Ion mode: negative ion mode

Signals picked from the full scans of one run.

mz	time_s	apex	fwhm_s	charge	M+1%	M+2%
152.060	606	5.7e4	7	-	-	-
128.007	606	5.4e4	7	-	-	-
390.999	606	5.3e4	18	-	-	-
213.002	606	4.5e4	9	-	-	-
247.047	606	4.2e4	7	-	-	-
80.965	607	1.3e5	88	-	-	-
382.081	607	9.7e4	14	-	-	-
158.083	607	6.9e4	60	-	-	-
147.036	607	5.7e4	7	-	-	-
175.087	609	4.5e5	7	-	-	-
279.053	609	2.6e5	4	-	-	-
376.058	609	1.9e5	19	-	-	-
389.035	609	1.6e5	15	-	-	-
267.073	609	1.5e5	13	-	-	-
327.034	609	1.1e5	17	-	-	-
307.049	609	1.0e5	4	-	-	-
409.009	609	1.0e5	33	-	-	-
185.119	609	7.5e4	7	-	-	-
128.983	609	5.0e4	6	-	-	-
248.078	609	4.9e4	10	-	-	-
454.573	610	4.5e4	15	2	70	-
249.062	612	1.1e5	3	-	-	-
265.057	612	1.0e5	17	-	-	-
157.015	612	9.8e4	21	-	-	-
397.070	612	8.4e4	13	-	-	-
471.026	612	8.4e4	22	1	13	-
190.949	612	8.0e4	10	-	-	-
319.032	612	6.3e4	13	-	-	-
175.045	612	5.9e4	6	-	-	-
323.030	612	5.9e4	15	-	-	-
129.014	612	5.8e4	6	-	-	-
158.010	612	5.7e4	9	-	-	-
100.988	612	5.1e4	19	-	-	-
321.028	612	5.0e4	7	-	-	-
440.087	612	4.2e4	4	-	-	-
71.014	613	4.1e5	4	-	-	-
426.071	613	8.6e4	25	-	-	-
166.044	613	8.0e4	31	-	-	-
314.042	613	7.5e4	11	-	-	-
304.034	613	6.4e4	15	2	30	-
200.025	613	5.1e4	6	-	-	-
348.049	613	4.7e4	15	-	-	-
442.074	613	4.7e4	17	-	-	-
97.030	613	4.3e4	10	-	-	-
385.089	613	4.2e4	21	-	-	-
324.027	614	5.3e4	12	-	-	-
387.068	615	2.9e5	58	-	-	-
131.024	615	9.8e4	28	-	-	-
147.077	615	6.5e4	18	-	-	-
330.052	615	6.2e4	9	-	-	-
204.015	615	5.0e4	7	-	-	-
273.038	615	5.0e4	19	-	-	-
332.053	615	4.8e4	10	-	-	-
303.033	616	3.7e5	15	-	-	-
406.032	616	1.6e5	30	-	-	-
610.078	616	1.3e5	15	-	-	-
191.011	616	1.5e5	27	-	-	-
111.020	616	1.1e5	79	-	-	-
78.959	616	9.4e4	9	-	-	-
364.058	616	8.7e4	11	-	-	-
137.034	616	6.6e4	16	-	-	-
139.004	616	6.6e4	30	-	-	-
628.060	616	6.6e4	16	-	-	-
406.045	616	6.3e4	35	-	-	-
394.033	616	6.1e4	16	-	-	-
142.015	616	4.9e4	12	-	-	-
147.021	616	4.4e4	7	-	-	-
129.059	616	4.3e4	19	-	-	-
365.055	617	4.2e5	12	1	12	-
395.029	617	2.1e5	19	-	-	-
523.076	617	4.8e4	15	-	-	-
390.037	618	4.8e5	50	-	-	-
331.049	618	4.5e5	8	-	-	-
279.054	618	3.5e5	3	-	-	-
373.040	618	3.4e5	3	-	-	-
248.974	618	3.0e5	16	-	-	-
73.030	618	2.9e5	16	-	-	-
303.531	618	2.8e5	12	-	-	-
424.043	618	2.6e5	20	-	-	-
358.047	618	2.5e5	3	-	-	-
318.053	618	2.5e5	3	-	-	-
381.049	618	2.3e5	13	1	15	-
168.991	618	1.9e5	10	-	-	-
334.048	618	1.8e5	3	-	-	-
130.999	618	1.7e5	52	-	-	-
377.018	618	1.6e5	15	-	-	-
291.054	618	1.5e5	3	-	-	-
258.039	618	1.4e5	10	-	-	-
345.024	618	1.3e5	10	-	-	-
191.029	618	1.3e5	7	-	-	-
346.048	618	1.2e5	6	-	-	-
534.123	618	1.1e5	4	-	-	-
615.139	618	1.1e5	12	1	45	8
613.144	618	9.6e4	12	-	-	-
408.033	618	9.4e4	20	-	-	-
237.125	618	9.3e4	31	-	-	-
614.142	618	9.2e4	12	-	-	-
178.033	618	8.4e4	7	-	-	-
275.041	618	8.4e4	34	-	-	-
321.028	618	7.2e4	4	-	-	-
